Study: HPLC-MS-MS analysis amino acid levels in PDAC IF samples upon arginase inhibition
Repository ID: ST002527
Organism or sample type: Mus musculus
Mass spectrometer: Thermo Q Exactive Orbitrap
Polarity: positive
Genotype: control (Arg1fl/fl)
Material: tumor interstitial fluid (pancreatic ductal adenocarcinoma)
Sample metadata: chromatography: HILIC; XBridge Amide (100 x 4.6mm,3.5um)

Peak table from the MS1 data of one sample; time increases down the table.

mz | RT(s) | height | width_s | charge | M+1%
369.1818 | 211 | 5.2e5 | 10 | 1 | 20
336.3257 | 211 | 4.6e5 | 13 | 1 | 25
439.2809 | 211 | 3.3e5 | 7 | - | -
443.2403 | 211 | 3.2e5 | 7 | - | -
340.0844 | 211 | 3.0e5 | 13 | - | -
494.2059 | 211 | 2.9e5 | 8 | - | -
407.1377 | 211 | 2.9e5 | 8 | - | -
409.2801 | 211 | 2.6e5 | 10 | - | -
478.3732 | 211 | 2.2e5 | 13 | - | -
421.2322 | 211 | 2.2e5 | 10 | - | -
412.3895 | 211 | 2.1e5 | 8 | - | -
457.2452 | 211 | 2.0e5 | 8 | 1 | 45
119.0805 | 211 | 1.9e5 | 7 | - | -
383.3154 | 211 | 1.9e5 | 11 | - | -
332.1487 | 211 | 1.8e5 | 11 | - | -
413.1950 | 211 | 1.8e5 | 17 | - | -
399.1926 | 211 | 1.7e5 | 10 | - | -
450.3072 | 211 | 1.7e5 | 8 | - | -
394.3525 | 211 | 1.6e5 | 16 | - | -
326.3050 | 211 | 1.5e5 | 11 | - | -
391.1640 | 211 | 1.4e5 | 6 | - | -
392.2540 | 211 | 1.4e5 | 8 | - | -
390.2777 | 211 | 1.2e5 | 7 | - | -
466.4086 | 211 | 1.2e5 | 11 | - | -
392.2920 | 211 | 1.2e5 | 10 | - | -
262.2012 | 211 | 1.1e5 | 27 | - | -
481.1577 | 211 | 1.1e5 | 13 | - | -
149.0596 | 211 | 1.0e5 | 8 | - | -
374.3253 | 211 | 7.6e4 | 8 | - | -
437.1493 | 211 | 7.1e4 | 10 | - | -
487.3387 | 211 | 6.9e4 | 6 | - | -
266.2113 | 211 | 6.4e4 | 7 | - | -
430.2812 | 211 | 5.6e4 | 9 | - | -
401.3253 | 213 | 2.9e5 | 11 | - | -
430.2215 | 213 | 1.6e5 | 10 | - | -
117.0696 | 213 | 1.6e5 | 7 | - | -
336.3105 | 213 | 1.5e5 | 20 | - | -
407.3010 | 213 | 1.5e5 | 10 | - | -
98.3201 | 213 | 1.4e5 | 11 | - | -
429.3561 | 213 | 1.4e5 | 10 | - | -
415.2807 | 213 | 1.3e5 | 13 | - | -
496.4201 | 213 | 1.1e5 | 8 | - | -
366.3003 | 213 | 9.5e4 | 10 | - | -
357.1105 | 213 | 9.3e4 | 13 | - | -
462.3535 | 213 | 9.3e4 | 14 | - | -
108.5766 | 213 | 6.8e4 | 11 | - | -
331.2838 | 214 | 6.0e5 | 13 | 1 | 25
299.2576 | 214 | 5.9e5 | 11 | 1 | 19
424.3623 | 214 | 2.4e5 | 10 | - | -
253.2525 | 214 | 2.0e5 | 11 | - | -
281.2474 | 214 | 2.0e5 | 11 | - | -
243.1013 | 214 | 1.9e5 | 7 | - | -
380.3368 | 214 | 1.8e5 | 22 | - | -
468.2792 | 214 | 1.6e5 | 10 | - | -
313.2732 | 214 | 1.5e5 | 17 | - | -
308.2792 | 214 | 1.3e5 | 10 | - | -
388.3414 | 214 | 1.1e5 | 15 | - | -
263.2365 | 214 | 1.1e5 | 7 | - | -
484.3648 | 214 | 1.1e5 | 15 | - | -
127.0389 | 214 | 9.9e4 | 13 | - | -
467.1822 | 214 | 9.5e4 | 15 | - | -
342.3080 | 214 | 9.1e4 | 11 | - | -
229.1431 | 214 | 9.0e4 | 10 | - | -
236.2219 | 214 | 8.9e4 | 13 | - | -
483.3282 | 214 | 7.0e4 | 7 | - | -
482.4049 | 215 | 3.2e5 | 13 | - | -
489.3175 | 215 | 2.1e5 | 11 | - | -
468.3892 | 215 | 2.0e5 | 11 | - | -
132.0806 | 215 | 1.5e5 | 13 | - | -
445.2922 | 215 | 1.4e5 | 11 | - | -
300.2892 | 215 | 1.3e5 | 11 | - | -
91.0541 | 215 | 1.0e5 | 18 | - | -
401.2664 | 215 | 8.7e4 | 15 | - | -
103.5524 | 215 | 5.7e4 | 8 | - | -
397.2924 | 217 | 3.4e5 | 17 | - | -
147.0650 | 217 | 2.0e5 | 10 | - | -
117.0698 | 217 | 1.8e5 | 8 | - | -
428.0753 | 217 | 1.6e5 | 11 | - | -
419.1870 | 217 | 1.5e5 | 15 | - | -
429.2266 | 217 | 1.5e5 | 13 | - | -
350.3263 | 217 | 1.4e5 | 11 | - | -
411.2904 | 217 | 1.4e5 | 14 | - | -
369.2628 | 217 | 1.3e5 | 13 | - | -
104.0522 | 217 | 1.2e5 | 14 | - | -
388.3049 | 217 | 1.2e5 | 8 | - | -
352.3060 | 217 | 1.2e5 | 13 | - | -
353.2678 | 217 | 1.1e5 | 19 | - | -
430.2086 | 217 | 1.0e5 | 8 | - | -
69.0319 | 217 | 9.9e4 | 8 | - | -
105.8980 | 217 | 9.7e4 | 11 | - | -
97.5790 | 217 | 7.7e4 | 8 | - | -
439.1986 | 218 | 5.6e5 | 17 | 1 | 13
133.0645 | 218 | 5.1e5 | 17 | - | -
400.3784 | 218 | 4.9e5 | 11 | 1 | 19
108.0580 | 218 | 4.5e5 | 13 | - | -
103.8014 | 218 | 4.2e5 | 14 | - | -
474.4140 | 218 | 3.2e5 | 16 | 1 | 37
345.2635 | 218 | 2.3e5 | 15 | - | -
107.0854 | 218 | 2.3e5 | 20 | - | -
176.1067 | 218 | 2.2e5 | 14 | - | -
